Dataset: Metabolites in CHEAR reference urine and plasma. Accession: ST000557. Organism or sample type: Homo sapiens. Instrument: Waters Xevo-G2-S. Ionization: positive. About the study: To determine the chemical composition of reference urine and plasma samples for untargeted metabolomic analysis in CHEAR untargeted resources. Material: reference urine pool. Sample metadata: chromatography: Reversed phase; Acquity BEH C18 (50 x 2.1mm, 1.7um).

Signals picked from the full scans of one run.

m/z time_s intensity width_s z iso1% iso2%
303.880 9 5.5e2 6 - - -
556.288 13 8.7e2 7 1 44 -
114.066 18 2.1e4 3 - - -
162.112 18 1.2e3 3 - - -
138.055 19 7.0e3 3 - - -
132.077 19 6.7e3 4 - - -
118.086 19 1.8e3 19 - - -
136.052 19 7.9e2 6 - - -
200.126 20 4.1e3 3 - - -
230.156 20 1.4e3 3 - - -
232.152 21 1.1e3 5 - - -
204.121 21 7.5e2 7 - - -
556.256 21 7.5e2 17 - - -
100.077 21 6.3e2 3 - - -
98.984 22 6.5e3 8 - - -
279.090 25 5.2e2 9 - - -
204.116 28 6.8e2 7 - - -
167.015 28 5.7e2 17 - - -
169.031 28 5.2e2 12 - - -
215.018 29 1.3e3 8 - - -
204.125 29 8.8e2 6 - - -
229.155 31 2.1e3 18 - - -
215.013 31 1.4e3 5 - - -
242.980 32 9.5e2 8 - - -
252.068 35 2.7e3 20 1 18 -
556.277 35 1.8e3 16 1 32 -
290.028 37 9.8e2 7 - - -
274.050 38 1.5e3 18 - - -
262.043 42 9.3e2 9 - - -
238.927 42 8.2e2 17 - - -
262.036 43 1.1e3 9 - - -
262.027 45 5.7e2 6 - - -
125.985 47 1.2e3 24 - - -
186.963 47 5.8e2 10 - - -
186.948 48 7.7e2 12 - - -
229.160 49 7.5e2 13 - - -
186.954 53 1.1e3 14 - - -
182.984 54 1.5e3 8 - - -
139.986 54 6.7e2 24 - - -
556.299 54 5.4e2 11 - - -
177.964 54 5.4e2 14 - - -
153.067 55 2.8e3 9 - - -
274.054 55 1.4e3 20 - - -
556.282 55 1.4e3 7 1 46 -
167.011 55 8.4e2 12 - - -
274.050 56 1.3e3 14 - - -
252.067 58 2.6e3 24 - - -
158.961 59 2.7e3 29 - - -
229.159 60 5.5e2 13 - - -
290.031 63 1.1e3 9 - - -
177.968 63 5.3e2 6 - - -
125.985 65 1.5e3 33 - - -
229.153 67 8.1e2 8 - - -
556.296 68 6.8e2 6 - - -
167.009 69 6.8e2 8 - - -
167.054 69 6.1e2 6 - - -
556.270 70 6.2e2 9 - - -
252.067 72 2.1e3 11 - - -
182.993 74 5.5e2 8 - - -
152.070 75 1.7e3 10 1 10 -
182.981 75 1.1e3 27 - - -
186.956 77 2.0e3 24 - - -
290.023 80 1.3e3 42 - - -
182.986 80 1.2e3 14 - - -
186.948 80 9.0e2 17 - - -
167.057 81 6.3e2 4 - - -
274.042 82 8.7e2 13 - - -
252.072 83 2.5e3 29 - - -
167.012 89 1.4e3 41 - - -
172.137 90 6.0e2 10 - - -
130.966 91 6.1e2 7 - - -
236.948 92 5.9e2 10 - - -
186.954 95 1.5e3 20 - - -
274.049 95 1.5e3 16 - - -
290.017 95 9.6e2 9 - - -
279.095 96 5.3e2 27 - - -
157.083 97 1.2e3 10 - - -
139.991 97 6.7e2 18 - - -
152.067 97 5.7e2 16 - - -
252.067 98 2.5e3 18 - - -
152.071 98 8.2e2 7 - - -
167.007 99 7.5e2 12 - - -
205.963 99 6.0e2 29 - - -
125.987 100 1.1e3 42 - - -
232.020 101 7.4e2 6 - - -
557.279 102 5.3e2 18 - - -
181.068 103 7.4e2 4 - - -
98.984 105 5.8e2 20 - - -
290.013 107 6.5e2 10 - - -
205.965 108 6.4e2 9 - - -
118.083 108 5.9e2 7 - - -
252.068 110 3.1e3 42 - - -
217.105 110 7.2e2 7 - - -
167.014 111 1.0e3 10 - - -
274.050 112 1.2e3 18 - - -
102.034 114 6.0e2 8 - - -
185.128 115 3.2e3 4 - - -
197.066 115 6.7e2 3 - - -
186.959 117 1.2e3 8 - - -
238.925 117 5.2e2 13 - - -
